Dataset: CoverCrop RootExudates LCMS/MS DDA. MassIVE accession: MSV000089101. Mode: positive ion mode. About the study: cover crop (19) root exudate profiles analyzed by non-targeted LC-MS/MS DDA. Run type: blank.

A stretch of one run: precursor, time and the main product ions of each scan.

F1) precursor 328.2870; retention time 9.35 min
M/Z	INTENSITY [%]
104.0700	100
288.2297	90
123.1161	63
195.1187	63
223.1143	57
206.8951	54
288.2424	52
296.1645	44
231.1172	43
174.1190	40
181.1040	40
220.0769	40
141.0721	38
151.1313	38
172.1139	38
313.1806	36
81.0735	35
143.0489	35
256.1374	35
277.8393	35
111.0305	33
186.2258	33
190.1299	33
153.1252	32
207.1218	32
222.1232	32
285.2072	32
301.2433	32
113.0380	30
144.0511	30
281.1714	30
86.0996	29
147.1006	29
188.1134	29
195.1104	29
218.1493	29

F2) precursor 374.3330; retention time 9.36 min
M/Z	INTENSITY [%]
326.3355	100
326.3492	96
118.0857	31
327.3390	18
312.3302	17
333.2174	13
74.0599	13
315.1770	13
327.3523	12
98.1020	11
244.1087	11
356.2587	10
119.0941	10
191.1101	10
335.1851	9
311.2084	9
314.9138	9
201.0216	8
231.0290	8
131.9887	7
167.0782	7
294.3072	7
88.0727	7
294.1592	7
122.0808	7
191.0779	7
207.0337	7
257.1609	7
197.0423	6
204.1366	6
215.0459	6
261.1420	6
327.1608	6
356.1479	6
88.0779	6
149.0962	6

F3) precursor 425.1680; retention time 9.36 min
M/Z	INTENSITY [%]
114.0768	100
175.1451	76
284.9065	68
322.3126	67
357.1511	65
237.1329	62
384.2669	61
322.2968	56
217.1730	53
338.2166	52
187.1161	50
138.0698	45
192.1507	42
168.1056	41
271.0636	39
390.1776	39
409.1971	39
112.1093	38
166.1297	38
273.1303	38
153.0714	36
192.1306	36
291.0740	36
313.1431	36
341.2108	36
344.1347	36
156.0735	35
208.0989	35
216.9887	35
393.1714	35
137.1020	33
222.8743	33
295.0882	33
384.1827	33
100.0756	32
120.9769	32

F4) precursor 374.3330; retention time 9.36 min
M/Z	INTENSITY [%]
326.3416	100
327.3451	32
88.0782	22
315.1961	15
326.3569	14
95.0882	10
356.3508	9
122.0850	8
234.1311	8
155.0528	7
231.9071	7
292.2878	6
118.0971	6
120.0871	6
333.1826	6
205.1420	6
207.1189	6
326.3170	6
193.1194	5
262.0005	5
281.8948	5
324.2053	5
339.2678	5
233.0484	5
245.1573	5
319.2397	5
91.0602	5
209.1245	5
237.0553	5
321.3289	5
357.3472	5
140.9844	4
234.1395	4
298.2226	4
75.0436	4
84.9574	4

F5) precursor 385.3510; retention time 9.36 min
M/Z	INTENSITY [%]
324.3266	100
325.3269	20

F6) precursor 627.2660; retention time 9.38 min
M/Z	INTENSITY [%]
123.1188	100
321.2473	85
497.2812	79
586.0866	71
610.4587	68
592.6991	66
587.2881	64
163.1472	60
509.6789	60
428.2303	58
462.2733	58
564.2852	55
235.1737	53
392.9725	53
570.3509	53
284.3049	50
513.2911	50
542.3517	48
351.2631	45
568.3392	45
363.1645	44
545.2712	44
128.0729	42
496.3671	42
184.0814	40
435.2391	40
505.0514	39
315.2236	37
324.8605	37
357.2132	37
589.7526	37
619.7997	37
145.0611	35
389.2226	35
174.0760	34
193.9261	34

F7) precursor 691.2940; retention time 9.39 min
M/Z	INTENSITY [%]
357.1507	100
137.0282	23
358.1477	18
519.2542	9
682.8689	7
673.3953	6
683.8260	6
556.8565	6
483.0333	6
421.2119	5
391.2267	5
471.3628	5
337.2235	5
156.1768	5
273.1312	4
405.1642	4
633.3190	4
646.3015	4
659.3199	4
551.2902	4
580.6473	4
633.1829	4
386.2358	4
415.2205	4
442.2710	4
505.3242	4
629.4586	4
633.3876	4
255.1087	4
313.0569	4
615.1199	4
651.2454	4
656.3153	4
385.2445	3
405.2685	3
511.2334	3

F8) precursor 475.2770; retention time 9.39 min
M/Z	INTENSITY [%]
352.1359	100
475.2752	50
351.1274	42
353.1252	30
401.2996	23
429.3219	14
380.2003	12
412.3116	11
91.0601	10
365.2730	10
109.1015	9
272.1322	9
401.3125	9
313.1907	8
223.1382	8
233.1409	8
353.1519	8
434.2187	8
135.1214	7
137.0958	7
203.1413	7
148.9735	6
197.1534	6
278.1761	6
330.2370	6
331.2281	6
142.9473	6
157.0895	6
436.2189	6
217.1870	6
373.2700	5
383.3034	5
205.0868	5
214.0839	5
351.2010	5
352.0476	5

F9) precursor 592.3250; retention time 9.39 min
M/Z	INTENSITY [%]
592.3328	100
575.3545	36
314.2174	31
552.2523	23
437.1895	19
365.0793	18
575.3807	18
239.0739	17
260.0170	17
376.6939	17
575.1674	15
356.1965	15
435.2032	15
464.2390	14
574.3583	13
341.9782	13
377.2332	13
574.3372	13
166.0885	12
365.3146	12
487.2580	12
365.1776	12
112.1142	11
445.6629	11
535.2487	11
542.2982	11
272.1895	11
403.2627	11
551.2653	11
100.0558	10
130.0742	10
438.1422	10
547.3157	10
359.2030	10
364.2303	10
551.0830	10

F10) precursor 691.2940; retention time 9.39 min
M/Z	INTENSITY [%]
357.1465	100
551.3011	15
551.2730	11
650.4021	11
557.3318	11
384.2588	8
533.2800	8
460.6686	7
337.2470	7
425.4276	7
615.3647	6
406.2372	6
617.7166	6
413.1852	6
613.2615	6
207.0782	6
232.1747	6
385.6911	6
487.2436	6
98.0970	5
404.4232	5
455.2721	5
496.7302	5
243.1412	5
439.1451	5
508.1078	5
584.3124	5
319.1657	4
601.3870	4
296.1522	4
391.2659	4
530.2059	4
638.4145	4
651.3585	4
195.0357	4
381.9472	4

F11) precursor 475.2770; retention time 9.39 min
M/Z	INTENSITY [%]
352.1377	100
353.1281	77
351.1319	60
429.3172	27
167.1163	25
383.3056	23
109.1037	17
235.0929	17
457.3334	15
401.3086	15
256.1598	14
353.1531	14
100.1114	14
390.1667	13
364.3268	12
433.2683	11
457.3735	11
189.1676	11
343.1640	11
113.0233	10
147.0829	9
204.1813	9
217.1022	9
394.1407	9
123.0785	9
252.1923	9
266.1752	9
302.1029	9
345.0392	9
430.3704	9
458.3976	9
461.2024	9
195.0027	8
276.1541	8
433.7680	8
434.2610	8

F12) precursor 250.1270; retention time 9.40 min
M/Z	INTENSITY [%]
221.1289	100
221.1173	51
208.1171	33
207.1088	24
195.1201	22
222.1277	21
168.0707	20
180.0949	19
206.0933	16
207.1030	13
206.1022	13
107.0901	13
138.0538	12
179.0829	12
217.1048	11
223.1114	10
152.0601	10
166.0825	10
179.0912	9
220.1057	9
117.0708	9
235.1278	8
69.0725	8
146.1080	8
153.0726	7
209.1186	7
208.1251	7
167.0795	7
93.0697	7
195.0815	7
123.0846	6
234.1317	6
155.0882	6
180.1359	5
233.1194	5
81.0682	5

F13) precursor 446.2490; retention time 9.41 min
M/Z	INTENSITY [%]
277.1797	100
231.1353	83
231.1471	72
291.1599	48
263.1616	43
305.1839	31
309.2073	28
342.1818	22
259.1496	20
278.1869	19
259.1355	18
291.1709	17
273.1498	16
305.1607	16
369.2229	14
325.2064	14
389.2636	14
337.1986	13
403.2908	13
292.1645	12
263.1760	12
203.1390	12
326.0871	12
365.2021	11
159.1192	10
153.0900	10
401.2831	10
309.1932	10
240.1050	10
237.1127	9
351.1607	9
233.1586	8
319.1903	8
278.1752	8
213.1296	7
318.1476	7

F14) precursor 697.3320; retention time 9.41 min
M/Z	INTENSITY [%]
210.0815	100
409.1913	60
210.0906	56
211.0960	48
363.2627	42
525.8172	33
409.1789	32
550.0288	32
446.7842	30
270.3156	26
412.2087	25
310.1541	23
611.2118	23
309.1260	21
310.1418	21
410.1745	19
589.8835	19
566.5295	18
613.1910	17
568.7190	16
411.1995	16
97.0688	15
309.1375	15
473.9806	14
651.1866	14
359.1524	13
567.2756	13
598.3658	13
534.4159	13
427.2325	12
444.1220	12
463.7155	12
541.6718	12
542.2540	12
569.3819	12
585.2695	12

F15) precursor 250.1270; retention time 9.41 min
M/Z	INTENSITY [%]
221.1216	100
179.0920	25
195.1199	18
207.1131	15
218.1108	15
223.1213	13
222.1287	12
195.1264	11
165.0697	10
172.1191	9
208.1234	9
207.1031	9
181.1033	9
180.0930	8
203.0855	8
135.1273	6
109.0689	6
235.1367	6
178.0718	6
79.0572	5
182.1183	5
235.0414	5
91.0611	4
162.9654	4
96.0446	4
101.0576	4
177.1658	4
186.0880	4
206.0901	4
105.0772	4
135.0804	4
149.1365	4
248.1972	4
105.0690	3
194.0924	3
106.0737	3

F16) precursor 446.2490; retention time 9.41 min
M/Z	INTENSITY [%]
231.1382	100
277.1796	83
291.1595	56
263.1673	41
309.2041	30
305.1683	29
360.8191	24
446.2429	22
305.1828	21
309.2187	19
369.2264	18
292.1668	17
259.1674	17
260.1525	17
232.1421	16
319.1814	16
203.1405	15
241.1273	14
310.2038	13
310.2285	13
383.2854	13
307.1093	12
223.1443	11
187.1549	11
221.1648	10
259.1352	9
365.2800	8
384.3846	7
240.1796	7
250.2721	6
260.1965	6
275.1579	6
429.7454	6
195.0885	6
159.1185	5
239.0531	5

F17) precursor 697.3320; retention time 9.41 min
M/Z	INTENSITY [%]
697.3353	100
210.0892	35
309.1411	10
411.1980	9
311.1438	8
485.4381	8
409.1791	7
210.0781	7
110.0306	4
517.7881	4
310.1434	3
403.2352	3
211.0982	3
139.1118	3
515.9957	3
612.4009	3
123.0393	3
461.1796	3
657.0396	2
424.9156	2
501.9333	2
548.8212	2
593.5938	2
497.2431	2
536.6368	2
371.1863	2
407.1390	2
412.2126	2
599.3892	2
653.4086	2
667.3645	2
95.0878	2
448.8914	2
501.0885	2
285.0822	2
359.1972	2

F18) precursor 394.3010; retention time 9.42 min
M/Z	INTENSITY [%]
296.2641	100
297.2652	36
100.0396	18
214.2542	14
127.1373	11
107.0949	10
91.0566	8
181.1359	7
138.1009	6
247.1372	6
337.1688	6
98.0935	6
266.2944	5
307.7664	5
217.1327	5
377.2614	5
270.8419	5
294.2520	5
291.1631	5
214.0722	4
353.2160	4
164.0571	4
237.0925	4
332.2148	4
149.0884	4
264.1961	4
355.1898	4
116.0705	4
245.1535	4
337.2373	4
359.3437	4
119.0835	4
252.1593	4
353.1694	4
169.1107	4
191.0021	4

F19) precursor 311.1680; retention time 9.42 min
M/Z	INTENSITY [%]
242.1950	100
270.1807	100
213.0970	89
95.0837	76
79.0544	68
175.1137	62
137.0570	60
157.1054	57
250.1784	57
270.0526	55
233.1533	53
296.1956	51
139.0457	49
173.0720	47
297.2568	47
171.0760	45
224.1472	45
254.0215	45
276.0232	45
154.0716	43
251.1455	43
252.1544	42
252.1646	42
268.1711	42
83.0858	40
93.0724	40
123.1181	40
137.1001	40
179.0820	40
195.1171	40
137.1077	38
172.0952	38
225.0942	38
268.2068	38
294.1774	38
121.0654	36

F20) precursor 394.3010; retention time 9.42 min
M/Z	INTENSITY [%]
296.2577	100
297.2614	26
100.0400	15
181.1275	14
100.0469	13
214.2543	11
307.0724	10
321.1749	9
174.1473	9
354.2113	8
168.1035	6
69.0676	6
266.2833	6
251.1548	5
161.1316	5
215.2630	5
302.2521	5
265.2727	5
295.1781	4
85.1017	4
302.2707	4
122.1005	4
331.2467	4
335.2668	4
337.3761	4
151.1114	4
213.0312	4
286.2072	4
72.0448	3
166.0643	3
358.3409	3
125.0816	3
137.9787	3
184.1368	3
333.2580	3
384.2708	3

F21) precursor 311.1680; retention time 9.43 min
M/Z	INTENSITY [%]
159.1115	100
209.1010	74
107.0864	55
245.0890	52
135.0473	48
187.1325	41
134.0940	40
223.1176	40
271.2062	40
155.0040	38
230.1887	38
231.1769	38
241.1639	37
197.1178	36
93.0693	34
133.0914	34
147.0829	34
181.1034	34
77.0400	33
206.0574	33
209.1364	33
103.0530	32
251.1325	32
279.1167	32
293.2134	32
192.0933	30
270.2390	30
294.2193	30
113.0619	29
135.1157	29
141.0684	29
158.1866	29
208.9471	29
225.0865	29
271.2157	29
233.0438	27

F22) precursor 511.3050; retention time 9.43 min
M/Z	INTENSITY [%]
429.2971	100
430.3131	16
430.2948	15
107.0963	13
511.2975	12
411.2876	11
265.1918	9
271.1631	8
453.2856	8
401.3121	7
345.2452	6
470.2583	6
412.2887	6
447.3156	6
241.2059	6
397.2069	6
123.0817	6
303.2016	5
100.1178	5
411.3094	5
259.2167	5
471.1642	5
465.1302	5
432.2652	4
187.1653	4
197.1238	4
412.3098	4
151.1401	4
441.2893	4
476.3196	4
227.2093	4
339.1070	4
359.2723	4
415.1909	4
401.3266	4
109.1080	4

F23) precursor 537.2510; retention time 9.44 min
M/Z	INTENSITY [%]
392.1653	100
272.1356	52
321.1364	52
425.1861	52
493.2476	52
492.3244	48
161.1542	42
157.0904	40
528.0453	37
244.2345	35
494.3541	35
521.8224	35
523.3582	35
421.2297	34
437.9489	34
138.0640	33
222.0803	33
330.7043	33
349.1626	33
407.2738	33
456.2439	33
452.3898	32
284.1691	30
321.2502	30
329.1171	30
287.7042	29
473.2646	29
520.3084	29
85.0363	28
206.0557	28
218.2092	28
289.2152	28
299.2025	28
407.1076	28
172.1369	27
247.1195	27

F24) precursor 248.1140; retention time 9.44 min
M/Z	INTENSITY [%]
232.1258	100
206.1136	93
246.1276	61
207.1219	59
232.1122	53
81.0760	51
193.0985	44
219.1001	35
205.1180	32
146.0747	29
231.1168	29
167.1225	26
248.1178	25
206.0692	25
147.9054	22
240.1676	22
202.0526	20
84.9626	19
105.0716	19
218.0984	19
141.0654	18
206.0892	18
109.1008	17
154.0592	17
204.1361	17
208.1200	17
191.0667	17
219.1083	17
120.9990	16
123.0850	16
197.1615	16
233.1138	16
220.1109	15
164.0915	14
183.8371	14
207.0821	14

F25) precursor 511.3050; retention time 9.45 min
M/Z	INTENSITY [%]
429.3025	100
511.2982	66
429.3189	31
401.3024	26
430.3000	25
411.2957	16
203.1823	16
150.0982	16
389.1258	16
458.3182	15
273.0862	14
109.1046	13
401.3549	13
100.1152	10
317.2236	9
493.3670	9
193.1367	9
420.2035	9
453.2409	9
219.1724	9
295.1988	9
470.1824	9
468.5280	9
187.1530	8
320.1647	8
376.1577	8
382.1077	8
431.4468	8
439.2915	8
163.1125	7
421.3274	7
426.2766	7
303.2374	7
374.2050	7
194.1497	7
249.1767	7

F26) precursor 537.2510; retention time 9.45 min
M/Z	INTENSITY [%]
121.1068	100
305.1302	78
415.8111	60
501.2551	60
480.3340	59
344.2056	51
504.2478	47
370.1571	41
434.3733	41
149.1027	40
228.1256	40
435.3396	38
61.9537	37
112.0739	37
123.0807	37
135.0807	37
183.0948	37
385.2586	35
460.2938	35
476.5035	35
515.3066	35
521.2547	35
240.1402	34
281.0826	34
318.1611	34
379.7238	34
107.0553	32
300.1572	32
402.7287	32
421.2565	32
456.2797	32
238.1215	31
353.0175	31
391.2905	31
436.2335	31
437.1498	31

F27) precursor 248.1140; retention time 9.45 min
M/Z	INTENSITY [%]
246.1279	100
232.1156	66
162.1426	46
207.0436	42
139.0826	35
166.9978	34
121.1068	31
218.0947	31
81.0721	28
107.0600	27
192.0934	27
133.1060	25
176.1353	24
232.1383	24
190.0882	23
233.1467	22
232.1230	22
142.0729	21
191.0886	20
122.0882	18
135.0676	18
149.0944	18
167.1187	18
181.0557	17
206.1103	17
219.1031	17
231.1054	17
145.0377	16
205.0988	16
207.1049	16
232.0899	16
94.0753	15
95.0861	15
109.1009	15
117.0702	15
160.9963	15

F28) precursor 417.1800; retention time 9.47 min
M/Z	INTENSITY [%]
225.0677	100
335.1608	100
202.1313	94
91.0610	90
113.0972	90
319.2091	71
347.2318	61
337.1962	59
157.0182	57
66.9628	55
226.8723	55
363.6654	51
168.0860	49
320.1616	49
358.3265	49
377.1928	49
222.1195	47
234.0664	47
319.1970	47
340.1613	47
356.1799	47
159.1206	45
377.0929	45
382.2381	43
412.2350	43
308.2449	41
336.1644	41
377.3078	41
399.1829	41
187.0362	39
270.0399	39
300.1936	39
347.2512	39
357.1432	39
65.0400	37
78.0400	37

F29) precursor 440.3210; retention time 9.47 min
M/Z	INTENSITY [%]
358.1497	100
357.1436	33
359.1410	27
359.1575	25
357.1736	16
359.1262	12
358.1734	11
241.9059	9
210.1467	8
135.0874	7
357.1603	7
440.3195	7
285.1849	5
399.2499	5
401.2345	5
171.1207	5
285.1945	5
71.0916	4
167.1068	4
362.7846	4
399.1428	4
340.8661	4
401.2169	3
424.2911	3
173.1344	3
207.1230	3
224.0882	3
340.1855	3
360.2090	3
87.0389	3
177.1163	3
309.2732	3
329.1416	3
314.1790	3

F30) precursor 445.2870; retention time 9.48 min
M/Z	INTENSITY [%]
343.1492	100
217.1275	80
405.2798	54
234.1735	50
397.2652	47
263.1746	35
203.1614	35
97.0703	26
249.1615	25
291.1554	25
163.1172	24
223.1327	21
295.1925	21
405.2068	21
275.1144	20
226.1229	19
253.1206	19
363.0810	19
310.2259	17
291.1695	17
152.0786	17
250.9917	17
274.1677	17
387.2430	17
117.0772	16
360.7042	16
201.0868	15
290.1927	15
387.1302	15
263.1371	15
387.2613	15
155.0375	14
161.1270	14
196.1170	14
207.1805	14
277.1299	14

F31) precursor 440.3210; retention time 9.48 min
M/Z	INTENSITY [%]
358.1510	100
359.1501	30
357.1489	15
315.1251	12
89.0590	11
317.1790	10
400.2664	9
350.3089	8
359.1703	8
228.0616	7
380.2244	7
167.1001	6
91.0582	6
435.3484	6
89.0641	5
272.0291	5
357.1363	5
282.9116	5
187.1499	4
312.2062	4
385.2524	4
316.1055	4
360.1240	4
393.3064	4
209.1406	4
357.1633	4
207.1764	3
323.1573	3
184.1222	3
205.1991	3
245.1311	3
270.1550	3
403.2913	3
177.1156	3

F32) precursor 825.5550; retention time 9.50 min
M/Z	INTENSITY [%]
825.5556	100
707.2766	21
419.1403	16
570.3824	15
620.2545	15
625.2061	14
731.2711	14
785.2412	12
463.2435	11
157.0667	11
544.7396	10
623.9348	10
226.0620	9
431.2211	7
455.3537	7
691.3256	7
815.4850	7
590.5169	6
778.7078	6
780.3909	6
785.3561	6
485.2217	5
669.8366	5
745.3315	5
781.1317	5
785.3917	5
786.2314	5
789.3032	5
637.7810	5
807.5629	5
809.3842	5
160.0700	5
356.0790	5
402.1957	5
456.2301	5
504.3450	5

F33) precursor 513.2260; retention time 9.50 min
M/Z	INTENSITY [%]
357.1575	100
357.1289	60
437.2916	50
271.1623	44
137.0610	42
351.1393	42
283.2567	41
351.1250	41
473.2385	38
222.2073	34
356.1525	34
383.1306	34
406.2542	34
397.7654	31
231.8415	30
343.1576	30
189.0521	29
390.1218	28
413.2018	27
495.3651	27
297.1934	26
337.6855	26
365.1894	26
287.0224	25
111.1126	25
482.7985	25
115.0599	24
221.0912	24
312.2550	24
341.1868	24
474.4076	24
340.1822	22
250.9805	21
393.1949	21
197.1466	20
210.0829	20

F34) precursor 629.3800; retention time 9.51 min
M/Z	INTENSITY [%]
309.1983	100
421.2519	64
307.0714	44
552.0373	36
623.5742	36
465.2597	35
145.0970	34
419.1361	34
600.3041	34
570.2742	33
611.3501	33
293.0360	31
353.1514	31
568.3653	31
373.1918	30
368.2004	29
504.2167	29
507.2743	29
321.0833	28
329.1981	28
409.1714	28
163.0742	27
611.3740	26
318.1872	25
413.1374	25
492.2614	25
594.3646	25
501.2024	24
511.3333	24
532.2324	24
559.2285	24
297.1611	22
322.1801	22
522.2267	22

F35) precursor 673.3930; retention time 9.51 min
M/Z	INTENSITY [%]
665.3873	100
668.3642	100
357.1664	38
256.1133	33
655.2125	29
589.0233	24
536.9893	23
224.1218	22
465.1340	22
89.0615	20
146.0618	20
513.3022	20
590.2862	20
643.3497	20
455.2153	19
268.1680	18
335.1343	18
516.5751	18
520.1664	18
359.1400	17
546.3347	17
584.3895	17
260.9185	17
637.3583	16
665.7927	16
327.1525	15
512.4378	15
613.3776	15
339.1985	15
296.1684	14
376.2675	14
393.2198	14
540.2544	14
655.3312	14

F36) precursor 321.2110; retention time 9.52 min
M/Z	INTENSITY [%]
205.0988	100
187.1081	96
181.0920	91
123.0826	87
279.1679	83
182.9595	80
122.9176	76
241.2130	76
164.8735	67
81.0741	59
187.1603	59
276.1976	59
123.1246	54
156.0851	54
253.2233	54
263.1281	54
292.1943	54
137.0960	48
261.1693	48
280.0998	48
281.1986	48
304.2486	48
124.0865	46
202.0793	46
107.0452	43
194.0961	43
211.0663	43
304.2028	43
307.0958	43
85.0971	41
126.9502	41
135.1183	41
281.1305	41
95.0927	39
123.1145	39
125.0288	39

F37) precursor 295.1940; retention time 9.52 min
M/Z	INTENSITY [%]
133.1034	100
171.1162	64
81.0691	55
93.0708	52
67.0554	41
196.1314	34
172.1215	32
151.1163	31
277.2161	30
117.0694	29
147.1184	27
267.1961	27
79.0562	26
95.0576	26
109.0730	26
175.1510	26
219.2175	26
93.0622	24
93.0772	23
119.0826	23
211.1333	23
132.0957	22
137.1426	22
250.1661	22
133.1138	21
196.1194	21
70.0791	19
143.0897	19
137.0587	18
58.9951	16
259.1021	16
67.0484	16
95.0463	16
167.0192	15
187.1508	15
189.1021	15

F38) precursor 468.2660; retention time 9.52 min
M/Z	INTENSITY [%]
371.2980	100
127.0838	68
427.2635	63
345.1984	57
385.8506	57
307.1936	55
387.1572	55
152.1008	42
337.1903	39
367.2258	39
380.1795	37
326.2053	36
329.2134	34
362.1461	32
383.2494	32
171.1161	29
359.2267	29
411.7435	29
324.1693	28
324.2601	28
356.8347	28
72.0501	26
317.1976	26
339.1986	26
154.0489	25
208.0276	25
428.2763	25
130.0410	24
164.9245	24
213.0944	24
321.1788	24
324.7971	24
386.9881	24

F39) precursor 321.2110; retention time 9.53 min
M/Z	INTENSITY [%]
261.1704	100
303.1863	98
239.1473	69
107.0838	67
265.1353	59
187.0742	49
265.1875	49
129.0867	46
294.2069	46
109.0981	44
246.1943	43
164.9874	41
236.1158	41
76.0516	39
274.3165	39
279.1461	39
304.2080	39
79.0542	36
194.8785	36
174.8734	34
175.1125	34
219.1046	34
248.2029	34
249.1773	34
135.0779	31
185.1258	31
278.1675	31
151.1483	30
163.1443	30
164.8719	30
169.1021	30
196.0835	30
209.1169	30
233.1479	30
266.1977	30
279.1728	30

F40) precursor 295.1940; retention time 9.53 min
M/Z	INTENSITY [%]
95.0884	100
175.1564	97
238.1732	90
208.0781	58
107.0866	58
149.1357	58
161.1297	55
181.0625	44
277.2215	44
255.1288	42
133.1107	39
79.0523	38
109.0651	37
149.0903	36
93.0714	34
171.1080	34
119.0808	33
136.1216	33
151.1194	33
96.0805	28
112.0809	27
201.0523	26
214.1637	26
69.0745	25
191.1828	24
196.1094	24
123.1142	23
173.8808	23
200.1532	23
119.0862	23
149.0294	23
186.1349	23
254.1318	23
69.0698	22
148.1243	22
129.0618	21
